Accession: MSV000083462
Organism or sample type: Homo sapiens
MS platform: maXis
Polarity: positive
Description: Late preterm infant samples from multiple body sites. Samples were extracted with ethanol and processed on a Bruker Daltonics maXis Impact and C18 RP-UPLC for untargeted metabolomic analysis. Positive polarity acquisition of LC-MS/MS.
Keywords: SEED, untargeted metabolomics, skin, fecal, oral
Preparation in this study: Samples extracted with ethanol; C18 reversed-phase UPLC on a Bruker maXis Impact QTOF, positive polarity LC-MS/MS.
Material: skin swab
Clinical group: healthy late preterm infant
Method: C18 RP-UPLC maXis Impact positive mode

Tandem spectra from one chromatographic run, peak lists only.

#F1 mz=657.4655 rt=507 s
vs > 60 %: 657.4651
w ≤ 5 %: 655.4622	339.1129	309.2822

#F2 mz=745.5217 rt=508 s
vs > 60 %: 745.5201
m 5–25 %: 743.5064

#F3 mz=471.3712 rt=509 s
vs > 60 %: 471.3736
m 5–25 %: 469.3715	469.3357	251.0553	426.3504	307.1162
w ≤ 5 %: 133.1018

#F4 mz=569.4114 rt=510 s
vs > 60 %: 569.4120
m 5–25 %: 368.3582
w ≤ 5 %: 311.2996	123.1182	567.3737	369.3639	567.8721

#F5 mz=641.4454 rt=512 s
vs > 60 %: 641.4439
m 5–25 %: 337.1101
w ≤ 5 %: 325.2029	639.4055	175.1357	639.4611	563.3776	389.2604	117.0922	305.1603

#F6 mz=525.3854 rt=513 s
vs > 60 %: 525.3844
m 5–25 %: 523.3617	522.6045

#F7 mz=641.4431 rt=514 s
vs > 60 %: 641.4446
w ≤ 5 %: 325.2026	337.1108	447.2941	638.4057	639.4490	389.2553	639.4126	487.3287	175.1336	331.2065	371.2512	117.0918	505.3471

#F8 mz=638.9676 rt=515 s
vs > 60 %: 337.1110
s 25–60 %: 389.2541	325.2041	635.5046	175.1360	563.3923	447.2892	636.4913	505.3472	635.4437	636.4451	309.2832	635.4030	636.4110

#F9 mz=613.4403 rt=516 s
vs > 60 %: 613.4398
m 5–25 %: 611.4115	611.9122	610.3688
w ≤ 5 %: 337.1034	427.3683

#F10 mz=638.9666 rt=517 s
vs > 60 %: 325.2016	337.1112	635.4926
s 25–60 %: 637.4290	389.2557	447.2981	505.3408	157.1255	175.1356	636.4943	157.1020

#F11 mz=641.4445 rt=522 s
vs > 60 %: 641.4437
m 5–25 %: 325.2029	337.1144
w ≤ 5 %: 639.3932	639.4467	115.0802	97.1052

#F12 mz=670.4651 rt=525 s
vs > 60 %: 670.4662
w ≤ 5 %: 667.5280	667.4232	668.4114	667.4838	668.5298	175.1367	365.1416	157.1083	668.4588	391.2094	117.0924	621.4260

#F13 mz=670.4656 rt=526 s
vs > 60 %: 670.4654
w ≤ 5 %: 667.5224	667.4174	447.2988	668.5332	621.4277	389.2579	117.0931	365.1381	505.3420	313.2076	175.1356	186.1248	366.1406

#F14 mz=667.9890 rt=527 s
vs > 60 %: 447.2971	389.2527	175.1378	665.4971	117.0926
s 25–60 %: 664.4769	505.3530	365.1419	186.1275	325.2041	563.3871	337.1056	621.4248

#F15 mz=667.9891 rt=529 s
vs > 60 %: 665.4930	563.3793
s 25–60 %: 157.1063	447.2961	505.3389	621.4301	448.3069	665.4376	664.4730	389.2598	407.2134	337.1044	175.1371

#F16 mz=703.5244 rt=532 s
vs > 60 %: 184.0751
s 25–60 %: 365.1409	701.5298
m 5–25 %: 700.4848	699.9886	366.1384	175.1330	337.1076	117.0926
w ≤ 5 %: 233.1780	87.0486	108.0893	384.3363	700.9849

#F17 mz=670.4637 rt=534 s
vs > 60 %: 670.4626
m 5–25 %: 667.4083
w ≤ 5 %: 619.4139	667.4703	668.4116	459.3283	667.5124	197.0152	668.4764	60.0778	325.2073

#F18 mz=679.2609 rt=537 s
vs > 60 %: 365.1405
s 25–60 %: 337.1086
m 5–25 %: 366.1444	338.1122	108.0884
w ≤ 5 %: 117.0947	99.0832	175.1357	367.1469

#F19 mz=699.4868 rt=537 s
vs > 60 %: 699.4855
m 5–25 %: 184.0748
w ≤ 5 %: 337.1103	117.0916	697.4650	175.1327	459.3288	697.5236	157.1251	447.2906	389.2608	390.2647	505.3484	186.1256

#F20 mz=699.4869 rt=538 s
vs > 60 %: 699.4846
m 5–25 %: 184.0758
w ≤ 5 %: 337.1107	389.2517	175.1376	117.0934	447.2963	505.3450	384.3343	697.4902	157.1029	115.0764	313.2015	563.3776

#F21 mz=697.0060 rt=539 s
vs > 60 %: 175.1361
s 25–60 %: 337.1064	117.0926	447.3008	695.4884	389.2569	506.3484	679.4775	186.1307	233.1770	563.3754	693.4731	371.2446	157.1003

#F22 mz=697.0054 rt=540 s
vs > 60 %: 186.1255	695.4754	389.2588	331.2104	505.3403	564.3878	621.4312	447.2949	693.4649	337.1054
s 25–60 %: 679.4744	563.3820	117.0906	157.1015

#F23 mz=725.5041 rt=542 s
vs > 60 %: 723.6085
s 25–60 %: 725.5066
m 5–25 %: 723.4965	365.1406	723.4103	621.3301

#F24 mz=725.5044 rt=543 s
vs > 60 %: 723.6086	725.5029
m 5–25 %: 723.3951	723.4750	621.3321	496.3340
w ≤ 5 %: 467.3103	621.4281

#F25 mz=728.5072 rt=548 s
vs > 60 %: 728.5049
m 5–25 %: 725.8373	725.5022	726.1727	726.5107
w ≤ 5 %: 726.8457	724.9789	117.0914	447.2959	725.9733	725.7596	621.4291	389.2620	505.3389

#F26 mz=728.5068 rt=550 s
vs > 60 %: 728.5060
m 5–25 %: 725.5049	725.8381	726.1727
w ≤ 5 %: 726.5137	726.8442	389.2536	117.0945	724.9746	621.4290	505.3420	186.1240	447.2955	679.4676

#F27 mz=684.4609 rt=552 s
vs > 60 %: 684.4598
s 25–60 %: 381.3861
m 5–25 %: 646.6441	645.6326	337.1042	680.9467	338.1141	382.3901	339.1161	681.4559	366.1453	367.1466	365.1438	364.3637

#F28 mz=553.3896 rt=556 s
vs > 60 %: 553.3879
m 5–25 %: 550.6321	551.6362
w ≤ 5 %: 277.2188	125.0956	109.1061	295.2324	551.3638

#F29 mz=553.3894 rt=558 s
vs > 60 %: 553.3878
m 5–25 %: 550.6348	551.6403

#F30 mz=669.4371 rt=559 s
vs > 60 %: 669.4368
m 5–25 %: 667.4097	365.1390
w ≤ 5 %: 646.9406

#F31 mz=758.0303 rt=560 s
vs > 60 %: 758.0281
w ≤ 5 %: 756.4791	447.2954	756.5213	563.3724	505.3418	679.4619	621.4271	186.1246	117.0903	755.4731	755.5660	389.2587	564.3866

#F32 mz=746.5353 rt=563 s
vs > 60 %: 447.2975	563.3807	389.2546	117.0908	505.3401	621.4246
s 25–60 %: 175.1341	679.4688	233.1749	186.1253	737.5032	331.2139	157.1064	313.1988

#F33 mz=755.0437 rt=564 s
vs > 60 %: 447.2998	505.3356	389.2543	563.3834
s 25–60 %: 621.4258	117.0934	175.1344	186.1234	679.4647	157.1020	157.1241	233.1778	99.0795	737.5171

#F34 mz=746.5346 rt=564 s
vs > 60 %: 447.2979	117.0922	389.2542	505.3394	563.3817
s 25–60 %: 679.4653	175.1346	621.4251	115.0763	737.5135	157.1222	331.2120	313.2029	157.1051

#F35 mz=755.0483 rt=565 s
vs > 60 %: 505.3396	447.2963	563.3834	679.4692	621.4291	117.0915
s 25–60 %: 186.1238	389.2534	737.5089	313.2049	175.1372	157.1047	387.2377	445.2438

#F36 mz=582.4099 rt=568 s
vs > 60 %: 582.4097
w ≤ 5 %: 558.0246	579.3582	580.3647

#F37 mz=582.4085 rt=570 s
vs > 60 %: 582.4096
w ≤ 5 %: 579.3572	558.0215	580.3624	476.0105

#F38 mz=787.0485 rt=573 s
vs > 60 %: 787.0477
w ≤ 5 %: 785.5403	447.2982	389.2539	563.3853	505.3433	117.0929	175.1357	621.4296	679.4639	233.1778	337.1110	157.1234	737.5055

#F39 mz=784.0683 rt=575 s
vs > 60 %: 389.2563	563.3836	505.3393	186.1241	564.3879	621.4334	447.2952	679.4669
s 25–60 %: 175.1340	157.1057	233.1746	331.2092	680.4768	737.5145

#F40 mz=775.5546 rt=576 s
vs > 60 %: 447.2970	505.3396	389.2548	117.0916	563.3813	175.1329	621.4233
s 25–60 %: 679.4667	737.5092	186.1256	157.1042	233.1766	331.2109	115.0760

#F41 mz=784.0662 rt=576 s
vs > 60 %: 505.3372	447.2961	563.3813	621.4298	175.1328
s 25–60 %: 389.2567	117.0914	679.4713	725.5012	737.5003	738.5117	186.1266	233.1709	564.3806

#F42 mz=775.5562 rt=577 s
vs > 60 %: 447.2966	505.3404	389.2535	117.0921	563.3835	679.4669	621.4262
s 25–60 %: 175.1342	737.5082	115.0766	233.1766	157.1250	157.1038	331.2140

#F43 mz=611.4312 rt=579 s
vs > 60 %: 611.4304
m 5–25 %: 423.3668
w ≤ 5 %: 424.3704	205.1969	423.3028

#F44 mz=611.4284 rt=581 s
vs > 60 %: 611.4300
w ≤ 5 %: 423.3615	424.3680

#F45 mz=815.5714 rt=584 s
vs > 60 %: 815.5687
w ≤ 5 %: 447.2925	563.3864	337.1140	117.0921	505.3285	679.4589	157.1037	186.1209	621.4271	233.1740

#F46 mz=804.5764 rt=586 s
vs > 60 %: 447.2966	389.2545	505.3395	563.3816	679.4683	621.4261	175.1353	117.0919
s 25–60 %: 737.5051	233.1755	186.1256	795.5504	331.2106	313.2007

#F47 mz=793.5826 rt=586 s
vs > 60 %: 108.0870	117.0912	175.1340
s 25–60 %: 233.1771	115.0766	157.1236	137.1079	87.0452	99.0812
m 5–25 %: 166.1273	367.2704	309.2314	176.1398	101.0955

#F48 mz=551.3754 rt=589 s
vs > 60 %: 551.3733
m 5–25 %: 203.0925	249.0647	174.0693	549.3558	494.0041	210.0302	365.1467	233.1103

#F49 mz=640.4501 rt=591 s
vs > 60 %: 640.4507
w ≤ 5 %: 337.1060

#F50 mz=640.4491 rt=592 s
vs > 60 %: 640.4493
w ≤ 5 %: 173.1516	325.2009

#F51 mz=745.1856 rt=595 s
vs > 60 %: 745.1851
w ≤ 5 %: 262.2511	467.3163	505.3273	447.2930	438.2905	496.3379	115.0758	438.7897	467.8117	337.1074	117.0922	263.2572	409.2709

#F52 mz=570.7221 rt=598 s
vs > 60 %: 570.7213
m 5–25 %: 203.0946
w ≤ 5 %: 568.5074	174.0644	232.1131	175.0742	490.0087	204.0896	539.2755	233.1151	563.3781	156.0865	138.0935	365.1430

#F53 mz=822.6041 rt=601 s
vs > 60 %: 108.0865	175.1328	117.0918
s 25–60 %: 157.1238	233.1751	115.0760	137.1070	166.1287
m 5–25 %: 291.2174	87.0448	99.0818	118.0959	309.2300	367.2661

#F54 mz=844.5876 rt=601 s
vs > 60 %: 844.5863
w ≤ 5 %: 447.2987	679.4653	505.3401	389.2620	621.4255	563.3726	175.1331	117.0907	795.5462	337.1080	157.1253	331.2101	233.1785

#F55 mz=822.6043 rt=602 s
vs > 60 %: 117.0912	175.1344	108.0867
s 25–60 %: 157.1238	115.0749	233.1746	137.1077	99.0803	87.0463
m 5–25 %: 166.1271	291.2153	367.2727	101.0973	59.0536

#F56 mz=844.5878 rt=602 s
vs > 60 %: 844.5864
w ≤ 5 %: 447.2988	621.4219	117.0909	737.5138	679.4644	795.5566	563.3801	115.0749	233.1792	389.2486	505.3329	157.1098	448.3055

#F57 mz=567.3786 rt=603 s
vs > 60 %: 282.2826	310.3135	203.0936
s 25–60 %: 174.0728	438.7918	447.2964	247.0461	155.0792	249.0675	281.2973	232.1149
m 5–25 %: 313.1987	138.0941	283.2851

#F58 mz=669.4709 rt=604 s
vs > 60 %: 669.4736
m 5–25 %: 667.4053
w ≤ 5 %: 667.7817	115.0781

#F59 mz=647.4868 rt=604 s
vs > 60 %: 337.1068
m 5–25 %: 338.1147	117.0900	175.1357

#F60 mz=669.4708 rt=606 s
vs > 60 %: 669.4695
m 5–25 %: 667.4044
